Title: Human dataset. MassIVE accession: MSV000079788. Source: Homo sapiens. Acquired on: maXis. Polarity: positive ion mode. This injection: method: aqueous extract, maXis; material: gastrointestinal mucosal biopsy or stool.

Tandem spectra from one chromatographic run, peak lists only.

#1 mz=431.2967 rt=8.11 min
105.945, 8
133.079, 9
158.994, 9
163.075, 8
170.079, 9
179.955, 10
184.072, 8
240.891, 10
241.020, 9
244.958, 8
252.277, 9
258.851, 10
287.186, 9
301.118, 8
331.199, 9
337.199, 8
371.051, 9
431.297, 100

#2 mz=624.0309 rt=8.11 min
393.971, 3
475.994, 3
477.988, 6
540.005, 15
558.014, 5
622.029, 100

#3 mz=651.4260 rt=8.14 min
110.070, 20
120.078, 14
129.099, 22
139.045, 15
167.116, 13
185.157, 14
188.955, 13
226.977, 17
242.188, 14
249.173, 13
291.083, 16
334.811, 19
399.258, 13
433.716, 14
505.183, 14
516.477, 14
632.372, 14
651.430, 100

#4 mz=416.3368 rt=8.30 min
125.099, 13
127.972, 11
131.089, 10
133.064, 49
140.115, 16
144.103, 24
146.053, 11
162.046, 11
173.996, 11
184.209, 11
187.153, 10
204.124, 11
268.941, 11
292.128, 10
339.211, 10
339.259, 16
341.151, 11
416.337, 100

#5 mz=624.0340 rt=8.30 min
393.971, 3
455.985, 3
475.992, 4
477.988, 6
540.006, 13
558.015, 4
622.029, 100

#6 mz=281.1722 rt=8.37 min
98.982, 18
104.108, 15
112.992, 29
118.920, 43
124.998, 43
131.949, 16
135.921, 18
137.025, 17
139.028, 30
154.940, 14
162.945, 33
166.063, 33
180.957, 27
181.024, 26
184.073, 100
198.967, 13
219.054, 15
240.100, 19

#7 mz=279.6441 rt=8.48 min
104.106, 58
112.990, 45
118.920, 26
124.999, 22
131.003, 10
136.929, 26
154.941, 17
162.944, 29
166.060, 9
172.952, 9
180.955, 27
184.071, 100
192.955, 17
198.967, 32
210.968, 12
224.103, 10
240.029, 12
240.096, 9

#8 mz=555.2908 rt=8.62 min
95.083, 9
98.982, 11
117.091, 10
133.087, 10
136.074, 11
155.008, 100
170.084, 10
177.115, 14
258.148, 10
273.176, 11
294.014, 11
295.085, 10
313.267, 19
314.315, 11
347.209, 12
394.325, 11
401.279, 12
533.519, 11

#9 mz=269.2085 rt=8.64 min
118.919, 25
120.903, 5
124.012, 6
135.924, 6
136.931, 100
138.962, 5
140.924, 5
140.961, 5
144.110, 7
149.024, 7
154.941, 32
172.952, 18
190.962, 11
192.956, 9
210.966, 15
225.109, 5
228.981, 7
269.208, 7

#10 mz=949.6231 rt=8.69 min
104.106, 14
184.073, 27
478.326, 9
496.339, 100
497.342, 30
498.346, 3

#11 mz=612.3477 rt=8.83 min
104.105, 18
140.069, 20
146.083, 9
158.080, 24
176.091, 18
184.069, 12
194.002, 10
203.033, 10
220.036, 22
273.967, 17
281.174, 9
293.985, 15
331.172, 11
339.288, 100
340.291, 29
485.263, 9
504.346, 10
558.327, 10

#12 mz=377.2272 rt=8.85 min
109.103, 5
124.999, 25
132.013, 6
138.918, 5
163.139, 5
180.139, 7
184.073, 100
185.075, 10
198.150, 10
201.106, 5
202.131, 4
210.145, 4
210.911, 4
228.163, 11
230.119, 4
254.172, 9
313.270, 7
331.211, 6

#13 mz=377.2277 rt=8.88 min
49.970, 12
112.047, 12
125.000, 11
132.014, 11
137.076, 11
155.123, 12
166.064, 12
172.083, 11
184.075, 100
196.034, 13
210.145, 14
213.094, 12
228.976, 11
277.967, 14
289.055, 12
297.243, 13
332.152, 12
364.991, 11

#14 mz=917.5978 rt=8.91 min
136.073, 7
159.091, 8
184.070, 7
266.284, 9
284.295, 10
308.293, 7
339.288, 100
340.292, 26
419.253, 10
420.290, 11
438.296, 45
439.300, 16
462.297, 21
463.300, 7
475.220, 5
480.306, 92
481.308, 23
522.359, 5

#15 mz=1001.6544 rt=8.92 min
104.106, 11
184.073, 21
339.290, 3
480.308, 4
504.342, 6
522.354, 100
523.358, 34
524.361, 8

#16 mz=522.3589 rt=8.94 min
104.107, 33
125.000, 11
166.063, 3
184.075, 100
185.077, 11
258.109, 5
339.289, 7
504.345, 8
522.358, 26

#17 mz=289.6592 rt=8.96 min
104.105, 33
125.000, 46
162.946, 22
170.913, 31
180.906, 37
180.958, 23
181.023, 30
184.072, 61
196.930, 58
198.114, 21
214.939, 71
237.062, 20
237.992, 100
250.965, 21
255.003, 24
256.002, 93
259.006, 19
274.013, 28

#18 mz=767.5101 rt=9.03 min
120.083, 5
129.102, 8
136.078, 4
159.089, 3
169.154, 3
172.070, 3
187.145, 3
244.088, 3
244.131, 4
250.081, 4
300.174, 3
312.218, 3
313.275, 3
316.168, 3
533.707, 3
727.416, 3
747.529, 3
767.512, 100

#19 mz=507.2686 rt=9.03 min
104.105, 42
125.000, 10
176.991, 23
184.072, 100
185.072, 12
195.001, 35
237.136, 9
242.974, 8
251.028, 9
258.109, 11
269.040, 11
313.272, 33
315.105, 8
327.291, 11
415.222, 9
429.318, 17
430.324, 15
507.271, 36

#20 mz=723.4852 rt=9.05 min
110.072, 3
111.115, 2
120.080, 5
129.102, 3
141.070, 3
184.072, 3
186.124, 2
201.123, 3
228.107, 2
229.121, 3
234.805, 3
284.142, 2
287.137, 2
353.224, 3
414.255, 2
634.383, 3
721.659, 2
723.484, 100

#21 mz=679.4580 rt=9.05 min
101.089, 2
120.079, 4
159.093, 1
171.115, 1
177.115, 2
184.070, 4
185.080, 2
298.178, 1
300.105, 2
399.123, 1
470.198, 1
479.142, 1
485.258, 2
503.136, 2
544.345, 2
578.855, 1
622.022, 2
679.459, 100

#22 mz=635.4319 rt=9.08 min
124.996, 2
175.032, 1
184.072, 3
203.008, 1
257.149, 1
281.912, 1
304.733, 1
325.672, 1
326.698, 2
334.676, 1
419.165, 2
447.222, 2
526.312, 1
555.462, 2
582.289, 1
633.162, 1
633.379, 2
635.434, 100

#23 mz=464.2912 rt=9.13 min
95.079, 3
98.979, 4
109.096, 3
155.002, 7
292.285, 100
293.288, 24
310.294, 37
311.299, 7
390.255, 7
446.279, 5
464.291, 12

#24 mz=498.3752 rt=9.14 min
103.092, 12
103.958, 14
104.100, 12
126.992, 11
133.079, 21
143.075, 12
170.078, 16
177.108, 34
184.065, 100
184.087, 26
217.077, 12
221.146, 14
313.266, 12
327.186, 18
380.946, 12
478.312, 16
481.349, 13
496.313, 22

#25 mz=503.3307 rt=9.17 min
129.097, 4
160.997, 4
183.023, 4
184.064, 13
189.082, 4
227.092, 4
240.087, 8
241.947, 4
274.894, 4
319.185, 5
335.147, 5
336.153, 5
365.277, 6
376.050, 5
381.249, 4
389.289, 4
390.816, 4
503.330, 100

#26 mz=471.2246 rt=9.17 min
95.083, 13
113.958, 11
121.094, 14
134.975, 20
143.079, 13
163.139, 16
203.175, 12
209.008, 31
237.118, 14
268.046, 12
277.093, 12
287.148, 11
337.255, 57
338.259, 18
339.294, 12
373.457, 13
377.242, 31
471.223, 100

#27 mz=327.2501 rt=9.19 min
65.920, 11
117.069, 11
119.087, 10
131.083, 18
147.112, 16
149.130, 11
169.098, 11
173.162, 11
184.125, 10
199.113, 10
204.103, 14
213.140, 13
213.172, 14
275.887, 12
277.119, 10
291.219, 11
317.095, 10
327.252, 100

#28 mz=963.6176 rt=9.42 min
129.100, 9
142.020, 6
155.010, 4
198.050, 4
216.057, 11
232.112, 3
310.304, 4
341.297, 82
342.300, 22
343.307, 8
421.255, 5
464.303, 30
465.307, 11
482.314, 100
483.316, 29
496.189, 4
538.229, 9
558.223, 3

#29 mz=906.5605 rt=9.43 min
119.045, 8
120.080, 17
129.100, 11
155.006, 9
184.072, 9
198.054, 10
235.099, 8
310.300, 14
313.268, 11
341.297, 100
342.301, 36
464.302, 29
465.306, 10
482.311, 63
482.385, 9
483.313, 10
524.354, 8
698.771, 12

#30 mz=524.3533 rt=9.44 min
104.103, 17
124.995, 6
184.067, 100
185.069, 6
258.100, 3
341.292, 7
506.342, 4
524.352, 19

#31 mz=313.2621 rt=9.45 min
91.050, 22
95.081, 12
98.981, 12
104.102, 17
121.024, 20
149.017, 100
150.021, 16
163.138, 13
166.055, 14
184.066, 24
214.929, 18
227.096, 13
237.986, 12
255.995, 14
266.898, 13
268.998, 15
289.988, 12
313.261, 22

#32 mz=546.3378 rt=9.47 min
104.104, 39
146.977, 21
176.985, 4
184.069, 5
341.294, 25
342.298, 9
487.265, 100
488.267, 35
489.270, 5
506.346, 4
546.338, 20

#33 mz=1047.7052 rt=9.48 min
104.103, 19
120.077, 7
159.086, 5
184.068, 23
313.269, 8
330.122, 4
487.267, 4
506.341, 4
522.347, 4
524.355, 71
525.358, 17
526.364, 6
546.338, 4
622.010, 100
623.011, 16
623.293, 5
1010.695, 5
1047.704, 11

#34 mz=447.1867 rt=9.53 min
95.071, 4
109.087, 2
134.962, 30
150.924, 4
168.933, 3
169.001, 3
176.966, 4
190.979, 3
208.992, 16
239.202, 5
313.229, 52
314.234, 14
353.215, 13
415.162, 7
416.161, 4
429.177, 6
430.182, 4
447.186, 100

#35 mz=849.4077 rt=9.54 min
112.983, 13
169.003, 100
170.005, 6
187.011, 11
313.230, 97
314.236, 22
407.199, 46
408.204, 10

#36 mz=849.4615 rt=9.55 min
112.991, 13
169.013, 100
170.016, 5
187.021, 8
239.217, 5
313.250, 100
314.252, 24
407.224, 31
408.226, 7

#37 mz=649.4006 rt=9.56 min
115.076, 5
146.080, 4
159.080, 5
172.123, 4
173.005, 4
184.062, 7
187.134, 4
195.097, 4
215.152, 4
245.111, 3
282.920, 4
325.926, 4
360.037, 4
360.230, 4
385.200, 5
447.213, 7
644.448, 4
649.399, 100

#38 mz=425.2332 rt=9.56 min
112.991, 87
169.013, 78
170.016, 3
187.022, 8
239.220, 6
257.228, 4
313.251, 100
314.252, 20

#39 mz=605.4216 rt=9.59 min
129.100, 6
135.118, 6
151.084, 5
169.027, 8
184.071, 13
187.107, 5
240.953, 9
301.142, 13
302.139, 8
321.206, 6
331.219, 7
340.197, 5
345.123, 5
421.402, 6
429.170, 6
466.773, 5
516.165, 5
605.421, 100

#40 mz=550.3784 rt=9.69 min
104.105, 27
105.108, 4
124.996, 8
181.026, 4
184.070, 100
185.076, 6
211.912, 7
230.929, 5
239.945, 4
242.953, 4
247.934, 4
285.951, 14
323.248, 7
339.283, 9
367.318, 7
504.196, 5
532.377, 5
550.380, 15

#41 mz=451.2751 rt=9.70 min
95.084, 3
112.998, 45
121.099, 5
135.115, 7
149.131, 4
169.023, 63
170.027, 3
187.034, 7
247.238, 4
265.248, 4
339.286, 100
340.288, 24
341.290, 5

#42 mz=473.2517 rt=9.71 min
97.098, 4
109.097, 4
123.112, 3
134.977, 42
150.945, 5
176.988, 5
209.013, 14
211.016, 4
247.238, 5
265.246, 4
339.208, 3
339.279, 69
340.282, 16
341.290, 4
379.271, 10
441.222, 4
455.241, 5
473.252, 100

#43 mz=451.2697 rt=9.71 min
109.097, 4
112.996, 44
121.097, 4
135.113, 6
149.128, 3
169.021, 86
170.025, 4
187.032, 7
265.244, 4
339.281, 100
340.284, 24
341.286, 4

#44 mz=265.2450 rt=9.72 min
97.097, 9
118.917, 33
136.925, 28
149.127, 13
150.942, 100
151.141, 9
168.951, 46
172.945, 22
186.963, 18
190.983, 9
191.048, 8
204.974, 19
206.967, 13
210.962, 9
224.979, 13
228.979, 11
242.988, 10
247.243, 14

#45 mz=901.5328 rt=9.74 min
112.996, 8
169.022, 100
170.025, 3
187.030, 9
265.245, 5
339.281, 98
340.283, 24
433.260, 33
434.263, 7

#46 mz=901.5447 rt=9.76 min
112.998, 8
169.024, 100
170.027, 5
187.033, 9
265.250, 5
339.286, 93
340.288, 21
341.291, 3
433.266, 33
434.269, 8

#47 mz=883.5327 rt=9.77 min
112.999, 11
129.102, 4
169.024, 100
170.028, 7
171.029, 5
339.284, 8
340.289, 4
433.265, 15
434.270, 7
435.282, 3
473.258, 5

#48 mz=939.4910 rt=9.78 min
150.945, 9
169.023, 13
224.982, 13
336.981, 16
339.286, 43
433.207, 8
475.207, 38
489.222, 100
490.226, 10
583.202, 19
602.211, 9
657.232, 10
675.237, 12
889.461, 12
907.471, 10
921.483, 8
922.490, 9
939.492, 82

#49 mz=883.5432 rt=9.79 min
112.999, 8
120.079, 3
136.076, 6
149.131, 4
169.025, 100
170.029, 5
216.100, 4
247.241, 4
265.251, 5
339.290, 10
433.271, 15
434.273, 8
435.277, 4
473.269, 10

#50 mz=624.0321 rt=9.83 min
393.970, 3
455.987, 3
477.988, 6
540.005, 12
558.016, 5
622.029, 100

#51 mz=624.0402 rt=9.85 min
477.995, 6
540.013, 12
558.022, 3
622.037, 100
624.042, 3

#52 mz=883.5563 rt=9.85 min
120.082, 7
129.103, 14
136.076, 8
156.960, 6
169.028, 100
169.097, 7
170.035, 8
184.078, 8
199.070, 7
265.251, 12
339.292, 14
340.300, 8
356.141, 6
433.278, 14
473.265, 21
474.271, 12
475.212, 7
495.259, 8

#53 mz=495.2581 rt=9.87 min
124.941, 12
155.015, 11
156.967, 73
158.972, 12
184.079, 50
212.997, 13
231.011, 12
315.057, 12
337.725, 11
341.314, 14
355.067, 13
369.308, 23
370.306, 14
370.912, 13
413.335, 13
463.232, 87
464.235, 17
495.256, 100

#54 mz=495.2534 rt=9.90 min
123.046, 13
124.939, 14
156.966, 20
169.144, 12
177.068, 11
184.078, 35
212.995, 14
231.008, 12
244.023, 12
271.163, 10
321.204, 11
339.121, 10
369.311, 24
413.327, 17
454.977, 11
463.229, 72
464.225, 40
495.253, 100

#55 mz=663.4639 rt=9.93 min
146.991, 14
184.073, 66
184.106, 11
201.123, 13
240.154, 12
254.999, 12
297.185, 11
322.280, 11
386.091, 13
393.284, 11
457.356, 10
472.114, 11
473.280, 16
482.296, 11
587.152, 10
622.028, 51
661.476, 13
663.460, 100

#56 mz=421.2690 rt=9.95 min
91.051, 17
98.983, 68
107.085, 26
110.074, 18
112.999, 65
123.042, 16
155.009, 47
169.025, 100
170.029, 18
175.016, 17
187.012, 16
238.018, 17
254.190, 21
266.255, 20
319.243, 17
325.213, 16
332.240, 22
405.038, 17

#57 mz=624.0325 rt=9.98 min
393.970, 3
477.989, 5
540.005, 13
558.018, 3
622.029, 100

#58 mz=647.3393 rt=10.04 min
184.073, 100
200.096, 3
527.391, 6
647.341, 41

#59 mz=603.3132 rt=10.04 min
93.070, 7
150.092, 6
167.180, 7
168.927, 7
302.139, 9
320.997, 6
321.234, 8
323.255, 6
335.178, 8
442.042, 6
464.220, 7
483.368, 12
502.173, 8
523.363, 7
529.423, 7
533.574, 6
536.457, 7
603.313, 100

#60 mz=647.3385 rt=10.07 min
98.982, 4
177.113, 3
184.073, 100
406.227, 3
567.372, 3
647.337, 53

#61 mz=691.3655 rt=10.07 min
108.095, 5
129.105, 5
133.086, 8
151.062, 6
168.099, 5
203.192, 5
235.143, 5
254.092, 5
259.180, 5
393.294, 8
472.468, 6
507.253, 5
526.262, 5
582.013, 5
597.107, 5
658.978, 5
672.745, 6
691.363, 100

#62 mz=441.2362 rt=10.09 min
93.072, 18
112.998, 62
128.039, 16
142.943, 19
169.022, 71
170.032, 20
176.994, 27
184.071, 22
195.970, 21
243.055, 16
244.091, 21
313.272, 25
327.290, 83
328.289, 21
341.302, 21
343.217, 24
350.982, 16
441.234, 100

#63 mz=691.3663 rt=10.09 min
104.030, 6
133.086, 6
141.060, 7
156.072, 7
188.108, 7
274.900, 7
301.163, 7
329.969, 7
330.894, 6
341.313, 7
411.379, 7
425.886, 6
455.106, 7
463.215, 9
472.169, 7
571.408, 9
660.029, 6
691.365, 100

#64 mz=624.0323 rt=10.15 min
393.971, 3
477.988, 6
540.005, 14
558.014, 3
622.029, 100

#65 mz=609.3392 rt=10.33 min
124.093, 13
127.016, 13
163.108, 13
184.076, 19
185.087, 14
191.007, 15
219.128, 14
227.103, 16
240.955, 19
281.975, 13
301.142, 23
304.161, 13
341.301, 18
486.172, 13
497.257, 16
551.118, 15
607.413, 20
609.340, 100

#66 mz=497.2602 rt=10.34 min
104.105, 9
124.937, 16
124.999, 9
136.996, 9
156.963, 40
168.063, 10
169.025, 15
184.073, 20
185.081, 9
212.988, 15
231.015, 11
231.957, 9
295.187, 9
296.195, 9
340.362, 10
462.301, 10
465.231, 44
497.260, 100

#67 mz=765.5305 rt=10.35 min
127.150, 3
128.062, 3
155.078, 3
184.076, 4
215.106, 3
252.128, 3
254.139, 3
254.161, 3
275.180, 3
281.838, 4
285.185, 3
398.242, 3
494.282, 3
495.237, 3
497.253, 4
502.220, 4
518.308, 3
765.530, 100

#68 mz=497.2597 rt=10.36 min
95.085, 4
124.936, 8
156.963, 43
191.014, 7
193.001, 3
212.990, 8
231.000, 3
247.031, 3
267.163, 7
273.176, 8
303.179, 8
322.345, 5
329.245, 4
418.985, 4
465.235, 43
466.232, 13
495.256, 4
497.260, 100

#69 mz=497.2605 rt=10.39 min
124.936, 28
156.963, 62
184.072, 12
191.008, 5
212.990, 19
229.216, 5
230.996, 5
267.160, 5
285.169, 7
303.183, 5
322.344, 13
323.347, 6
356.009, 4
465.236, 42
466.244, 11
494.352, 5
495.355, 5
497.261, 100

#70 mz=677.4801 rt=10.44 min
112.047, 3
127.069, 3
149.097, 3
171.122, 3
173.128, 3
184.074, 5
222.027, 3
341.178, 6
341.299, 5
349.233, 5
359.140, 3
363.250, 4
381.049, 3
393.299, 3
476.277, 4
630.349, 4
674.385, 3
677.479, 100

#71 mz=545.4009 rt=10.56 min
200.948, 2
201.946, 2
202.941, 3
217.196, 2
239.957, 4
240.955, 3
257.969, 3
258.969, 3
335.156, 2
341.300, 2
360.290, 2
396.095, 2
447.808, 2
451.247, 2
506.225, 2
507.213, 2
528.401, 2
545.402, 100

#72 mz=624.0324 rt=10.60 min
393.969, 3
455.985, 3
477.989, 5
540.006, 13
558.015, 4
622.029, 100

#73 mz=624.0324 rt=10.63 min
477.989, 5
540.004, 11
558.016, 4
622.029, 100

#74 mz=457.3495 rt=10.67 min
109.100, 2
112.119, 2
112.999, 8
114.001, 3
149.999, 2
169.026, 11
171.031, 2
179.840, 2
279.919, 2
336.190, 2
337.175, 2
341.305, 2
342.165, 2
342.307, 5
342.367, 2
343.310, 9
437.217, 2
457.348, 100
